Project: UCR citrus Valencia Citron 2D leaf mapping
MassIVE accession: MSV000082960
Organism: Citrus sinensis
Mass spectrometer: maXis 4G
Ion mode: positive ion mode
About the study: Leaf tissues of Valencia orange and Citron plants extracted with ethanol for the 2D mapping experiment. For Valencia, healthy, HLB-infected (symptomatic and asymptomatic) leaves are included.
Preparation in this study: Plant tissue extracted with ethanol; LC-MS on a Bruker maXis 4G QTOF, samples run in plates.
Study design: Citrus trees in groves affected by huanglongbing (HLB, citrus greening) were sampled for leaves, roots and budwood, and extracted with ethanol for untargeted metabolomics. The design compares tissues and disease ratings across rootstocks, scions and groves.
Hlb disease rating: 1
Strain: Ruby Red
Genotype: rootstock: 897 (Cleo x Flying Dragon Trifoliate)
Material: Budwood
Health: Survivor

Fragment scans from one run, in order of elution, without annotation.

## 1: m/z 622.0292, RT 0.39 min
| m/z | rel. int. |
|---|---|
| 210.917 | 2 |
| 216.021 | 3 |
| 218.064 | 2 |
| 228.979 | 4 |
| 230.936 | 3 |
| 237.002 | 2 |
| 244.925 | 3 |
| 245.938 | 5 |
| 247.923 | 2 |
| 268.962 | 2 |
| 269.933 | 4 |
| 269.994 | 3 |
| 285.961 | 2 |
| 287.951 | 2 |
| 309.950 | 3 |
| 316.945 | 2 |
| 331.955 | 7 |
| 337.080 | 2 |
| 351.960 | 5 |
| 352.932 | 3 |
| 353.954 | 3 |
| 373.965 | 2 |
| 390.077 | 3 |
| 393.964 | 5 |
| 395.964 | 2 |
| 415.985 | 2 |
| 431.977 | 2 |
| 434.484 | 3 |
| 455.992 | 3 |
| 459.048 | 2 |
| 463.062 | 3 |
| 495.968 | 2 |
| 540.006 | 17 |
| 558.014 | 4 |
| 603.022 | 2 |
| 622.028 | 100 |

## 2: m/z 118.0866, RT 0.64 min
| m/z | rel. int. |
|---|---|
| 117.986 | 11 |
| 118.057 | 9 |
| 118.087 | 100 |
| 118.158 | 5 |

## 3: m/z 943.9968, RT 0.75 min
| m/z | rel. int. |
|---|---|
| 188.070 | 11 |
| 258.900 | 7 |
| 337.100 | 14 |
| 452.922 | 7 |
| 512.782 | 8 |
| 655.659 | 7 |
| 657.935 | 6 |
| 684.176 | 6 |
| 685.573 | 5 |
| 691.015 | 9 |
| 711.468 | 5 |
| 716.586 | 6 |
| 719.667 | 12 |
| 756.823 | 9 |
| 765.258 | 8 |
| 766.842 | 11 |
| 835.093 | 11 |
| 850.732 | 8 |
| 898.132 | 13 |
| 926.458 | 8 |
| 929.967 | 5 |
| 941.005 | 12 |
| 944.000 | 100 |

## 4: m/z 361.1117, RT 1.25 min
| m/z | rel. int. |
|---|---|
| 132.971 | 7 |
| 140.052 | 7 |
| 145.053 | 14 |
| 147.050 | 14 |
| 151.039 | 30 |
| 152.041 | 11 |
| 163.077 | 8 |
| 201.108 | 10 |
| 205.001 | 12 |
| 231.211 | 10 |
| 235.982 | 14 |
| 237.026 | 9 |
| 244.031 | 10 |
| 244.286 | 18 |
| 258.321 | 5 |
| 294.039 | 11 |
| 317.124 | 6 |
| 318.809 | 8 |
| 322.899 | 7 |
| 361.110 | 100 |

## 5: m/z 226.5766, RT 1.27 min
| m/z | rel. int. |
|---|---|
| 105.033 | 83 |
| 110.979 | 37 |
| 115.056 | 25 |
| 144.060 | 19 |
| 153.155 | 20 |
| 155.969 | 27 |
| 159.044 | 20 |
| 159.966 | 28 |
| 173.101 | 25 |
| 175.039 | 100 |
| 177.977 | 35 |
| 184.971 | 63 |
| 185.061 | 34 |
| 186.947 | 33 |
| 187.033 | 88 |
| 191.048 | 31 |
| 194.057 | 30 |
| 201.058 | 24 |
| 204.969 | 25 |
| 205.017 | 41 |
| 213.055 | 35 |
| 215.071 | 67 |

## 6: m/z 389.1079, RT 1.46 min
| m/z | rel. int. |
|---|---|
| 103.039 | 37 |
| 105.022 | 9 |
| 109.031 | 7 |
| 118.040 | 9 |
| 127.039 | 15 |
| 132.036 | 6 |
| 145.031 | 40 |
| 147.039 | 11 |
| 149.023 | 12 |
| 159.031 | 14 |
| 161.028 | 10 |
| 167.031 | 7 |
| 168.067 | 9 |
| 177.055 | 100 |
| 177.219 | 10 |
| 178.058 | 18 |
| 182.055 | 13 |
| 189.041 | 15 |
| 193.046 | 13 |
| 195.068 | 8 |
| 203.073 | 17 |
| 207.062 | 32 |
| 208.069 | 12 |
| 213.075 | 9 |
| 217.044 | 9 |
| 231.066 | 21 |
| 232.063 | 17 |
| 249.076 | 64 |
| 268.916 | 12 |
| 285.117 | 6 |
| 316.952 | 7 |
| 346.843 | 7 |
| 349.141 | 12 |
| 352.268 | 12 |
| 387.133 | 9 |
| 387.166 | 16 |

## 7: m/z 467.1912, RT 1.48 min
| m/z | rel. int. |
|---|---|
| 119.050 | 8 |
| 132.905 | 11 |
| 181.056 | 9 |
| 187.143 | 21 |
| 209.098 | 10 |
| 219.083 | 10 |
| 221.082 | 13 |
| 229.087 | 22 |
| 234.985 | 9 |
| 239.086 | 14 |
| 245.011 | 10 |
| 247.747 | 8 |
| 267.086 | 10 |
| 268.955 | 9 |
| 270.057 | 9 |
| 283.044 | 8 |
| 289.100 | 17 |
| 295.097 | 9 |
| 304.156 | 13 |
| 305.072 | 14 |
| 305.135 | 62 |
| 306.140 | 21 |
| 321.086 | 9 |
| 345.127 | 9 |
| 357.828 | 10 |
| 364.979 | 9 |
| 381.059 | 11 |
| 410.040 | 13 |
| 411.215 | 12 |
| 423.007 | 12 |
| 430.152 | 12 |
| 452.150 | 9 |
| 460.015 | 8 |
| 461.056 | 17 |
| 464.763 | 10 |
| 467.195 | 100 |

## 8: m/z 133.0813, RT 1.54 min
| m/z | rel. int. |
|---|---|
| 78.044 | 4 |
| 95.049 | 8 |
| 98.057 | 6 |
| 100.940 | 7 |
| 105.038 | 9 |
| 106.042 | 9 |
| 112.074 | 6 |
| 117.071 | 13 |
| 118.043 | 5 |
| 127.003 | 11 |
| 133.083 | 100 |

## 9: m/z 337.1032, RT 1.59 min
| m/z | rel. int. |
|---|---|
| 136.034 | 5 |
| 146.097 | 6 |
| 147.034 | 5 |
| 156.135 | 3 |
| 156.975 | 3 |
| 177.013 | 4 |
| 178.051 | 3 |
| 215.130 | 2 |
| 242.025 | 3 |
| 242.146 | 4 |
| 248.099 | 5 |
| 261.018 | 5 |
| 266.912 | 3 |
| 276.980 | 3 |
| 277.111 | 3 |
| 283.075 | 3 |
| 317.038 | 5 |
| 318.966 | 7 |
| 328.222 | 4 |
| 330.953 | 7 |
| 335.126 | 2 |
| 335.150 | 4 |
| 337.105 | 100 |

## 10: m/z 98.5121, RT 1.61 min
| m/z | rel. int. |
|---|---|
| 87.005 | 100 |
| 96.009 | 56 |

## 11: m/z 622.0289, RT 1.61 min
| m/z | rel. int. |
|---|---|
| 117.034 | 2 |
| 131.058 | 2 |
| 189.964 | 2 |
| 193.063 | 3 |
| 212.051 | 3 |
| 212.914 | 5 |
| 227.926 | 3 |
| 266.936 | 2 |
| 290.920 | 4 |
| 309.048 | 2 |
| 315.994 | 2 |
| 326.237 | 2 |
| 329.955 | 4 |
| 331.953 | 3 |
| 333.952 | 3 |
| 351.973 | 3 |
| 355.131 | 3 |
| 378.076 | 3 |
| 381.126 | 2 |
| 381.993 | 3 |
| 393.964 | 4 |
| 411.976 | 2 |
| 415.965 | 3 |
| 420.121 | 2 |
| 436.681 | 2 |
| 455.992 | 4 |
| 464.123 | 3 |
| 475.993 | 11 |
| 477.991 | 5 |
| 528.426 | 3 |
| 531.655 | 3 |
| 540.004 | 7 |
| 540.994 | 3 |
| 619.163 | 3 |
| 620.292 | 3 |
| 622.031 | 100 |

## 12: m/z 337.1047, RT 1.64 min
| m/z | rel. int. |
|---|---|
| 106.014 | 2 |
| 119.001 | 2 |
| 120.080 | 2 |
| 122.025 | 2 |
| 144.996 | 2 |
| 158.055 | 2 |
| 159.020 | 2 |
| 168.050 | 4 |
| 176.050 | 2 |
| 183.070 | 1 |
| 193.046 | 2 |
| 213.079 | 2 |
| 215.020 | 2 |
| 222.986 | 2 |
| 259.060 | 2 |
| 261.064 | 2 |
| 278.773 | 2 |
| 281.030 | 2 |
| 300.976 | 2 |
| 308.820 | 1 |
| 309.141 | 2 |
| 320.083 | 2 |
| 321.288 | 2 |
| 323.663 | 4 |
| 327.048 | 4 |
| 328.101 | 4 |
| 332.220 | 2 |
| 335.101 | 4 |
| 335.272 | 2 |
| 337.105 | 100 |

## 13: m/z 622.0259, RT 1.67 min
| m/z | rel. int. |
|---|---|
| 122.990 | 3 |
| 141.053 | 3 |
| 152.974 | 4 |
| 163.043 | 3 |
| 169.050 | 3 |
| 203.039 | 4 |
| 206.084 | 4 |
| 224.967 | 3 |
| 238.118 | 4 |
| 243.946 | 4 |
| 245.928 | 6 |
| 245.953 | 6 |
| 246.920 | 7 |
| 247.108 | 3 |
| 261.037 | 3 |
| 263.950 | 5 |
| 267.936 | 5 |
| 275.950 | 3 |
| 305.958 | 4 |
| 317.008 | 3 |
| 326.098 | 3 |
| 331.959 | 6 |
| 332.955 | 5 |
| 333.950 | 4 |
| 348.950 | 3 |
| 353.963 | 5 |
| 395.945 | 4 |
| 428.657 | 4 |
| 430.662 | 4 |
| 455.986 | 15 |
| 477.995 | 5 |
| 491.038 | 3 |
| 540.005 | 9 |
| 540.128 | 4 |
| 541.185 | 3 |
| 622.031 | 100 |

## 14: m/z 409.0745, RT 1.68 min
| m/z | rel. int. |
|---|---|
| 120.083 | 5 |
| 121.061 | 3 |
| 122.059 | 3 |
| 145.031 | 4 |
| 146.033 | 5 |
| 151.004 | 3 |
| 177.056 | 31 |
| 178.058 | 4 |
| 199.037 | 17 |
| 215.012 | 2 |
| 215.088 | 4 |
| 217.048 | 3 |
| 218.000 | 3 |
| 233.027 | 22 |
| 238.085 | 3 |
| 247.097 | 3 |
| 248.025 | 2 |
| 248.041 | 3 |
| 253.003 | 3 |
| 258.138 | 2 |
| 276.872 | 3 |
| 279.126 | 3 |
| 286.025 | 3 |
| 290.058 | 2 |
| 308.863 | 2 |
| 320.920 | 3 |
| 326.110 | 4 |
| 336.148 | 2 |
| 351.130 | 3 |
| 363.943 | 4 |
| 366.977 | 3 |
| 374.054 | 3 |
| 387.282 | 3 |
| 388.160 | 4 |
| 407.078 | 2 |
| 409.076 | 100 |

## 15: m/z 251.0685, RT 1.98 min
| m/z | rel. int. |
|---|---|
| 98.974 | 4 |
| 103.056 | 3 |
| 120.080 | 36 |
| 128.051 | 3 |
| 135.075 | 3 |
| 144.081 | 3 |
| 146.061 | 9 |
| 147.064 | 3 |
| 164.072 | 3 |
| 173.061 | 4 |
| 188.071 | 6 |
| 192.063 | 2 |
| 192.980 | 3 |
| 193.067 | 3 |
| 198.955 | 2 |
| 206.081 | 100 |
| 207.084 | 7 |
| 219.021 | 5 |
| 220.125 | 4 |
| 234.071 | 3 |
| 251.069 | 11 |

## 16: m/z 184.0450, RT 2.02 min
| m/z | rel. int. |
|---|---|
| 97.967 | 18 |
| 112.018 | 11 |
| 113.964 | 44 |
| 115.979 | 6 |
| 128.963 | 3 |
| 131.975 | 15 |
| 141.956 | 33 |
| 153.048 | 8 |
| 155.028 | 7 |
| 157.981 | 5 |
| 159.939 | 8 |
| 159.969 | 100 |
| 160.971 | 11 |
| 165.097 | 7 |
| 172.005 | 5 |
| 177.973 | 6 |
| 184.046 | 7 |

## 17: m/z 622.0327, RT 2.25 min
| m/z | rel. int. |
|---|---|
| 145.029 | 3 |
| 146.983 | 3 |
| 151.041 | 4 |
| 185.949 | 5 |
| 191.954 | 3 |
| 196.973 | 4 |
| 207.955 | 3 |
| 209.157 | 3 |
| 212.972 | 3 |
| 229.060 | 3 |
| 245.937 | 6 |
| 246.920 | 4 |
| 267.935 | 4 |
| 269.944 | 6 |
| 287.940 | 4 |
| 289.939 | 7 |
| 291.939 | 4 |
| 294.934 | 3 |
| 309.960 | 5 |
| 329.955 | 7 |
| 333.115 | 4 |
| 350.948 | 3 |
| 355.130 | 5 |
| 398.108 | 4 |
| 401.039 | 6 |
| 415.970 | 7 |
| 455.979 | 3 |
| 456.072 | 4 |
| 457.136 | 3 |
| 477.010 | 3 |
| 488.864 | 4 |
| 515.676 | 4 |
| 540.012 | 13 |
| 545.846 | 3 |
| 607.161 | 5 |
| 622.028 | 100 |

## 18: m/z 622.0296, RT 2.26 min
| m/z | rel. int. |
|---|---|
| 126.059 | 3 |
| 141.986 | 3 |
| 189.960 | 2 |
| 192.976 | 2 |
| 206.964 | 3 |
| 207.071 | 2 |
| 210.922 | 4 |
| 237.021 | 2 |
| 244.928 | 3 |
| 246.923 | 7 |
| 247.933 | 3 |
| 256.818 | 2 |
| 266.928 | 2 |
| 274.929 | 3 |
| 275.074 | 3 |
| 285.950 | 5 |
| 289.934 | 3 |
| 311.260 | 2 |
| 332.022 | 2 |
| 336.053 | 2 |
| 337.100 | 3 |
| 344.793 | 3 |
| 349.143 | 2 |
| 349.956 | 3 |
| 352.966 | 3 |
| 393.975 | 4 |
| 455.999 | 3 |
| 475.993 | 3 |
| 477.939 | 3 |
| 477.992 | 3 |
| 486.817 | 3 |
| 515.180 | 2 |
| 540.004 | 11 |
| 584.131 | 2 |
| 585.048 | 2 |
| 622.029 | 100 |

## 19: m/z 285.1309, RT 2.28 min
| m/z | rel. int. |
|---|---|
| 85.102 | 4 |
| 89.059 | 5 |
| 105.031 | 5 |
| 121.099 | 3 |
| 151.047 | 5 |
| 174.992 | 3 |
| 185.155 | 5 |
| 199.975 | 3 |
| 206.071 | 4 |
| 237.133 | 4 |
| 249.050 | 4 |
| 264.914 | 3 |
| 265.173 | 3 |
| 266.210 | 3 |
| 268.034 | 4 |
| 278.853 | 4 |
| 281.093 | 4 |
| 285.131 | 100 |

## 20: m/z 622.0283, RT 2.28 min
| m/z | rel. int. |
|---|---|
| 109.030 | 3 |
| 133.029 | 4 |
| 160.114 | 3 |
| 161.056 | 4 |
| 164.956 | 3 |
| 175.038 | 6 |
| 177.054 | 5 |
| 204.967 | 5 |
| 207.099 | 3 |
| 230.927 | 3 |
| 244.925 | 3 |
| 269.935 | 5 |
| 274.156 | 3 |
| 299.093 | 3 |
| 311.039 | 4 |
| 316.106 | 3 |
| 317.058 | 6 |
| 317.084 | 3 |
| 325.106 | 6 |
| 331.953 | 4 |
| 333.967 | 4 |
| 337.080 | 5 |
| 342.156 | 5 |
| 365.145 | 5 |
| 375.199 | 3 |
| 386.090 | 3 |
| 386.680 | 3 |
| 413.975 | 9 |
| 455.980 | 4 |
| 540.002 | 16 |
| 542.023 | 5 |
| 547.056 | 4 |
| 558.030 | 5 |
| 591.109 | 4 |
| 620.171 | 3 |
| 622.026 | 100 |

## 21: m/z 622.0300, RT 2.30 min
| m/z | rel. int. |
|---|---|
| 137.060 | 3 |
| 167.933 | 3 |
| 179.063 | 3 |
| 180.957 | 3 |
| 187.035 | 3 |
| 194.072 | 3 |
| 223.055 | 3 |
| 237.134 | 3 |
| 241.097 | 4 |
| 243.941 | 4 |
| 245.937 | 7 |
| 248.934 | 4 |
| 255.104 | 3 |
| 269.932 | 7 |
| 273.073 | 3 |
| 289.946 | 3 |
| 290.927 | 3 |
| 309.136 | 3 |
| 316.942 | 3 |
| 330.021 | 3 |
| 349.963 | 3 |
| 351.974 | 4 |
| 355.108 | 3 |
| 393.963 | 3 |
| 397.033 | 3 |
| 409.091 | 4 |
| 425.432 | 5 |
| 455.969 | 3 |
| 475.988 | 6 |
| 477.987 | 4 |
| 494.189 | 3 |
| 540.000 | 7 |
| 553.264 | 3 |
| 558.024 | 4 |
| 619.155 | 3 |
| 622.028 | 100 |

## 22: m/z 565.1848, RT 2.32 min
| m/z | rel. int. |
|---|---|
| 119.048 | 5 |
| 125.068 | 2 |
| 132.052 | 3 |
| 137.062 | 5 |
| 147.044 | 5 |
| 160.042 | 2 |
| 160.099 | 4 |
| 175.009 | 4 |
| 175.040 | 25 |
| 177.046 | 3 |
| 207.025 | 5 |
| 207.067 | 100 |
| 208.067 | 18 |
| 209.067 | 2 |
| 231.056 | 2 |
| 278.051 | 2 |
| 284.059 | 3 |
| 297.075 | 3 |
| 301.034 | 3 |
| 313.071 | 5 |
| 323.104 | 4 |
| 337.105 | 6 |
| 343.074 | 2 |
| 351.109 | 8 |
| 352.113 | 3 |
| 369.115 | 11 |
| 370.120 | 3 |
| 385.117 | 5 |
| 389.191 | 2 |
| 392.073 | 2 |
| 433.122 | 6 |
| 434.131 | 3 |
| 493.885 | 2 |
| 495.665 | 2 |
| 496.370 | 2 |
| 517.190 | 2 |

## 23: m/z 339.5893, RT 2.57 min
| m/z | rel. int. |
|---|---|
| 119.048 | 22 |
| 120.057 | 13 |
| 126.966 | 15 |
| 134.976 | 14 |
| 147.041 | 24 |
| 153.020 | 85 |
| 154.023 | 17 |
| 154.999 | 14 |
| 161.006 | 16 |
| 167.067 | 18 |
| 168.986 | 18 |
| 174.060 | 16 |
| 177.986 | 12 |
| 179.044 | 20 |
| 223.013 | 20 |
| 232.992 | 12 |
| 234.995 | 15 |
| 253.034 | 13 |
| 268.063 | 18 |
| 268.713 | 14 |
| 271.000 | 12 |
| 272.114 | 19 |
| 273.074 | 100 |
| 278.950 | 13 |
| 280.994 | 12 |
| 289.001 | 24 |
| 291.042 | 28 |
| 307.078 | 19 |
| 310.068 | 24 |
| 319.077 | 58 |
| 327.389 | 15 |
| 328.081 | 62 |
| 329.033 | 12 |
| 331.043 | 26 |
| 337.104 | 22 |
| 338.058 | 16 |

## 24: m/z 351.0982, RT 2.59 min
| m/z | rel. int. |
|---|---|
| 84.994 | 5 |
| 112.992 | 15 |
| 119.048 | 5 |
| 126.967 | 7 |
| 143.003 | 9 |
| 148.966 | 5 |
| 153.016 | 27 |
| 161.016 | 5 |
| 165.039 | 6 |
| 167.006 | 7 |
| 177.025 | 6 |
| 185.011 | 9 |
| 201.007 | 9 |
| 201.913 | 7 |
| 203.021 | 5 |
| 205.071 | 5 |
| 209.077 | 6 |
| 219.022 | 16 |
| 237.030 | 16 |
| 244.037 | 5 |
| 267.055 | 6 |
| 273.074 | 68 |
| 274.078 | 12 |
| 275.060 | 7 |
| 276.017 | 8 |
| 282.994 | 5 |
| 291.036 | 6 |
| 296.057 | 10 |
| 301.073 | 10 |
| 310.296 | 6 |
| 310.826 | 5 |
| 319.075 | 40 |
| 328.081 | 100 |
| 329.035 | 7 |
| 340.087 | 5 |
| 349.051 | 5 |

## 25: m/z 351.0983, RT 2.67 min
| m/z | rel. int. |
|---|---|
| 85.029 | 31 |
| 129.055 | 16 |
| 136.010 | 6 |
| 145.050 | 7 |
| 147.046 | 7 |
| 147.063 | 8 |
| 153.019 | 38 |
| 188.992 | 4 |
| 192.039 | 6 |
| 203.017 | 7 |
| 219.017 | 7 |
| 225.010 | 5 |
| 237.031 | 10 |
| 246.044 | 21 |
| 255.057 | 8 |
| 259.045 | 8 |
| 273.077 | 42 |
| 287.039 | 6 |
| 289.061 | 6 |
| 292.068 | 4 |
| 301.064 | 10 |
| 305.036 | 5 |
| 310.069 | 89 |
| 311.024 | 10 |
| 311.062 | 7 |
| 319.078 | 41 |
| 319.305 | 5 |
| 320.074 | 8 |
| 328.082 | 100 |
| 329.028 | 15 |
| 329.087 | 15 |
| 337.086 | 10 |
| 340.093 | 13 |
| 347.045 | 47 |
| 349.049 | 7 |
| 351.096 | 4 |

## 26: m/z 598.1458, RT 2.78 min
| m/z | rel. int. |
|---|---|
| 129.054 | 11 |
| 129.102 | 4 |
| 130.055 | 4 |
| 147.043 | 3 |
| 153.001 | 3 |
| 167.029 | 3 |
| 189.997 | 3 |
| 191.079 | 3 |
| 225.054 | 3 |
| 271.060 | 100 |
| 273.081 | 20 |
| 275.059 | 4 |
| 288.063 | 5 |
| 289.069 | 6 |
| 293.044 | 4 |
| 326.969 | 3 |
| 327.021 | 6 |
| 331.101 | 5 |
| 338.123 | 4 |
| 343.086 | 3 |
| 344.108 | 3 |
| 345.021 | 17 |
| 363.040 | 21 |
| 364.039 | 5 |
| 365.034 | 3 |
| 387.001 | 5 |
| 414.979 | 3 |
| 444.090 | 6 |
| 455.122 | 3 |
| 463.131 | 4 |
| 474.850 | 4 |
| 546.646 | 3 |
| 565.221 | 3 |
| 575.147 | 4 |
| 579.164 | 15 |
| 580.148 | 3 |

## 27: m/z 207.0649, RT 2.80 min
| m/z | rel. int. |
|---|---|
| 84.960 | 4 |
| 91.046 | 3 |
| 106.040 | 3 |
| 119.048 | 19 |
| 121.054 | 2 |
| 143.999 | 3 |
| 146.025 | 3 |
| 147.047 | 20 |
| 148.053 | 2 |
| 149.024 | 5 |
| 157.035 | 3 |
| 162.004 | 2 |
| 162.049 | 2 |
| 167.014 | 2 |
| 174.031 | 1 |
| 175.011 | 3 |
| 175.040 | 27 |
| 176.041 | 3 |
| 179.074 | 8 |
| 180.870 | 3 |
| 184.986 | 4 |
| 195.971 | 3 |
| 201.008 | 2 |
| 207.068 | 100 |

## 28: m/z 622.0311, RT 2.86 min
| m/z | rel. int. |
|---|---|
| 85.029 | 4 |
| 123.120 | 3 |
| 164.082 | 2 |
| 174.059 | 2 |
| 177.052 | 4 |
| 204.977 | 2 |
| 207.957 | 2 |
| 222.125 | 2 |
| 246.919 | 2 |
| 287.946 | 3 |
| 291.932 | 3 |
| 312.935 | 3 |
| 317.062 | 9 |
| 322.124 | 2 |
| 331.951 | 2 |
| 335.149 | 2 |
| 337.021 | 2 |
| 349.959 | 3 |
| 355.112 | 5 |
| 358.153 | 3 |
| 386.137 | 3 |
| 393.973 | 3 |
| 413.980 | 3 |
| 465.136 | 4 |
| 471.110 | 3 |
| 475.990 | 9 |
| 477.986 | 3 |
| 496.002 | 3 |
| 508.100 | 3 |
| 535.521 | 3 |
| 540.006 | 12 |
| 558.042 | 3 |
| 579.178 | 2 |
| 601.030 | 2 |
| 610.746 | 2 |
| 622.031 | 100 |

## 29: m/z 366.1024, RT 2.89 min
| m/z | rel. int. |
|---|---|
| 83.049 | 6 |
| 85.029 | 12 |
| 137.060 | 4 |
| 143.001 | 7 |
| 153.019 | 14 |
| 177.055 | 23 |
| 198.036 | 4 |
| 203.022 | 4 |
| 219.024 | 4 |
| 221.028 | 5 |
| 233.025 | 5 |
| 237.029 | 8 |
| 245.042 | 4 |
| 251.020 | 5 |
| 261.051 | 13 |
| 269.035 | 5 |
| 270.054 | 5 |
| 286.046 | 4 |
| 291.046 | 6 |
| 293.087 | 4 |
| 300.993 | 4 |
| 303.086 | 19 |
| 304.088 | 6 |
| 317.339 | 4 |
| 323.110 | 4 |
| 325.077 | 48 |
| 326.087 | 9 |
| 334.083 | 22 |
| 335.075 | 6 |
| 343.087 | 100 |
| 344.018 | 4 |
| 344.089 | 7 |
| 345.032 | 5 |
| 356.115 | 4 |
| 359.039 | 17 |
| 363.039 | 4 |

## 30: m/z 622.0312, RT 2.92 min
| m/z | rel. int. |
|---|---|
| 103.036 | 3 |
| 115.086 | 3 |
| 139.039 | 3 |
| 158.080 | 3 |
| 162.097 | 3 |
| 177.050 | 3 |
| 197.169 | 3 |
| 207.069 | 4 |
| 232.067 | 2 |
| 239.943 | 3 |
| 245.045 | 3 |
| 247.931 | 3 |
| 269.934 | 7 |
| 287.949 | 3 |
| 288.927 | 3 |
| 305.228 | 3 |
| 307.112 | 2 |
| 311.986 | 3 |
| 317.065 | 24 |
| 318.072 | 4 |
| 329.964 | 5 |
| 337.109 | 3 |
| 372.149 | 3 |
| 373.961 | 3 |
| 378.047 | 3 |
| 381.178 | 2 |
| 409.097 | 2 |
| 455.987 | 3 |
| 462.117 | 2 |
| 475.995 | 6 |
| 477.853 | 2 |
| 477.989 | 5 |
| 501.089 | 3 |
| 540.005 | 6 |
| 564.153 | 3 |
| 622.028 | 100 |

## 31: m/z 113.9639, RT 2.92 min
| m/z | rel. int. |
|---|---|
| 74.931 | 11 |
| 90.946 | 40 |
| 90.990 | 19 |
| 100.942 | 26 |
| 113.964 | 100 |

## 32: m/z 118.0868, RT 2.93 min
| m/z | rel. int. |
|---|---|
| 117.978 | 4 |
| 118.087 | 100 |

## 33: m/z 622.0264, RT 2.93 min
| m/z | rel. int. |
|---|---|
| 109.026 | 2 |
| 153.173 | 3 |
| 164.990 | 3 |
| 166.053 | 3 |
| 166.956 | 2 |
| 177.062 | 5 |
| 181.048 | 2 |
| 204.954 | 2 |
| 206.969 | 3 |
| 207.067 | 4 |
| 208.072 | 3 |
| 246.923 | 3 |
| 265.087 | 2 |
| 265.160 | 3 |
| 268.924 | 3 |
| 291.980 | 3 |
| 309.089 | 3 |
| 311.088 | 3 |
| 317.067 | 8 |
| 317.218 | 3 |
| 327.967 | 3 |
| 393.973 | 3 |
| 405.089 | 3 |
| 413.992 | 3 |
| 415.975 | 3 |
| 416.971 | 3 |
| 448.036 | 2 |
| 457.941 | 2 |
| 475.996 | 4 |
| 494.000 | 3 |
| 540.011 | 12 |
| 558.399 | 4 |
| 581.147 | 3 |
| 585.798 | 4 |
| 600.657 | 3 |
| 622.031 | 100 |

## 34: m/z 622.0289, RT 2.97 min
| m/z | rel. int. |
|---|---|
| 85.029 | 3 |
| 97.029 | 2 |
| 99.043 | 3 |
| 103.039 | 5 |
| 127.039 | 12 |
| 145.050 | 13 |
| 155.047 | 2 |
| 183.985 | 2 |
| 187.062 | 2 |
| 190.099 | 3 |
| 227.989 | 3 |
| 229.046 | 2 |
| 245.942 | 3 |
| 248.923 | 2 |
| 267.940 | 2 |
| 274.046 | 2 |
| 283.154 | 2 |
| 286.050 | 4 |
| 289.092 | 3 |
| 302.026 | 3 |
| 302.046 | 3 |
| 316.995 | 2 |
| 317.067 | 100 |
| 318.069 | 15 |
| 326.116 | 2 |
| 333.954 | 5 |
| 351.104 | 2 |
| 351.961 | 3 |
| 359.076 | 2 |
| 362.180 | 2 |
| 415.959 | 2 |
| 475.988 | 5 |
| 477.997 | 3 |
| 540.003 | 4 |
| 558.018 | 2 |
| 622.028 | 76 |

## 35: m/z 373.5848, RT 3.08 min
| m/z | rel. int. |
|---|---|
| 85.030 | 8 |
| 116.949 | 4 |
| 121.067 | 5 |
| 127.036 | 4 |
| 143.003 | 9 |
| 147.044 | 7 |
| 148.041 | 4 |
| 153.019 | 42 |
| 153.084 | 7 |
| 165.012 | 4 |
| 170.993 | 5 |
| 175.024 | 4 |
| 177.052 | 4 |
| 203.024 | 13 |
| 205.031 | 4 |
| 213.008 | 4 |
| 219.027 | 5 |
| 222.064 | 4 |
| 225.010 | 4 |
| 226.987 | 8 |
| 231.021 | 4 |
| 237.023 | 4 |
| 255.027 | 4 |
| 261.028 | 6 |
| 273.077 | 100 |
| 274.082 | 20 |
| 287.127 | 4 |
| 298.975 | 4 |
| 302.061 | 7 |
| 307.085 | 6 |
| 310.074 | 4 |
| 319.077 | 7 |
| 320.082 | 4 |
| 329.031 | 7 |
| 347.048 | 6 |
| 365.072 | 12 |

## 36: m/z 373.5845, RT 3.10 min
| m/z | rel. int. |
|---|---|
| 87.044 | 4 |
| 101.056 | 5 |
| 111.012 | 5 |
| 121.062 | 5 |
| 127.031 | 5 |
| 147.044 | 13 |
| 148.996 | 4 |
| 153.019 | 46 |
| 171.000 | 6 |
| 171.032 | 5 |
| 175.000 | 5 |
| 183.000 | 6 |
| 201.013 | 6 |
| 203.028 | 14 |
| 213.005 | 7 |
| 221.032 | 4 |
| 225.007 | 7 |
| 226.054 | 6 |
| 237.029 | 16 |
| 239.022 | 4 |
| 239.052 | 5 |
| 243.011 | 9 |
| 245.032 | 4 |
| 263.059 | 7 |
| 273.078 | 100 |
| 274.082 | 11 |
| 287.051 | 4 |
| 305.040 | 6 |
| 310.076 | 8 |
| 311.060 | 6 |
| 319.077 | 17 |
| 342.146 | 4 |
| 347.065 | 6 |
| 353.067 | 4 |
| 365.057 | 6 |
| 365.079 | 6 |

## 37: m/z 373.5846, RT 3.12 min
| m/z | rel. int. |
|---|---|
| 119.042 | 6 |
| 129.053 | 6 |
| 143.002 | 6 |
| 147.047 | 14 |
| 152.984 | 6 |
| 153.017 | 54 |
| 161.012 | 7 |
| 163.068 | 8 |
| 165.013 | 9 |
| 189.010 | 6 |
| 195.007 | 7 |
| 199.961 | 6 |
| 201.005 | 8 |
| 203.025 | 6 |
| 215.980 | 6 |
| 217.800 | 7 |
| 219.014 | 11 |
| 221.041 | 6 |
| 225.002 | 10 |
| 238.034 | 7 |
| 243.018 | 8 |
| 263.049 | 7 |
| 273.079 | 100 |
| 274.092 | 9 |
| 279.025 | 8 |
| 281.042 | 7 |
| 302.993 | 7 |
| 309.110 | 6 |
| 311.008 | 7 |
| 317.067 | 7 |
| 329.053 | 10 |
| 330.042 | 6 |
| 346.088 | 6 |
| 349.086 | 6 |
| 352.887 | 7 |
| 365.053 | 12 |

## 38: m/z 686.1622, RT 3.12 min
| m/z | rel. int. |
|---|---|
| 85.029 | 11 |
| 129.058 | 12 |
| 145.049 | 11 |
| 153.019 | 19 |
| 174.999 | 9 |
| 181.049 | 6 |
| 189.039 | 9 |
| 205.052 | 9 |
| 207.071 | 16 |
| 219.232 | 6 |
| 231.053 | 7 |
| 249.054 | 12 |
| 255.092 | 8 |
| 271.039 | 9 |
| 273.075 | 100 |
| 274.082 | 32 |
| 295.061 | 33 |
| 296.045 | 9 |
| 315.100 | 9 |
| 324.042 | 6 |
| 331.103 | 18 |
| 355.100 | 7 |
| 373.110 | 11 |
| 374.114 | 6 |
| 377.093 | 12 |
| 379.064 | 11 |
| 383.087 | 6 |
| 395.117 | 10 |
| 417.098 | 20 |
| 471.149 | 11 |
| 503.111 | 6 |
| 521.132 | 20 |
| 603.164 | 9 |
| 667.178 | 36 |
| 668.196 | 16 |
| 669.210 | 6 |

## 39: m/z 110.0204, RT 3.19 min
| m/z | rel. int. |
|---|---|
| 77.995 | 12 |
| 82.996 | 11 |
| 87.005 | 100 |
| 90.947 | 8 |
| 96.010 | 62 |
| 108.019 | 17 |
| 110.022 | 12 |

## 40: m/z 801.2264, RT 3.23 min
| m/z | rel. int. |
|---|---|
| 133.029 | 13 |
| 151.039 | 12 |
| 175.038 | 22 |
| 177.056 | 19 |
| 199.118 | 18 |
| 201.056 | 13 |
| 205.045 | 13 |
| 207.062 | 100 |
| 209.080 | 16 |
| 258.090 | 14 |
| 281.025 | 18 |
| 325.073 | 16 |
| 325.109 | 18 |
| 337.071 | 24 |
| 358.111 | 13 |
| 360.982 | 13 |
| 404.081 | 13 |
| 404.145 | 14 |
| 433.139 | 15 |
| 457.108 | 29 |
| 468.118 | 17 |
| 475.125 | 15 |
| 522.247 | 13 |
| 635.194 | 13 |
| 639.249 | 16 |
| 649.706 | 14 |
| 666.557 | 13 |
| 669.897 | 12 |
| 671.065 | 13 |
| 689.949 | 14 |
| 717.315 | 13 |
| 766.194 | 13 |
| 783.210 | 24 |
| 784.214 | 22 |
| 799.286 | 27 |
| 801.235 | 58 |
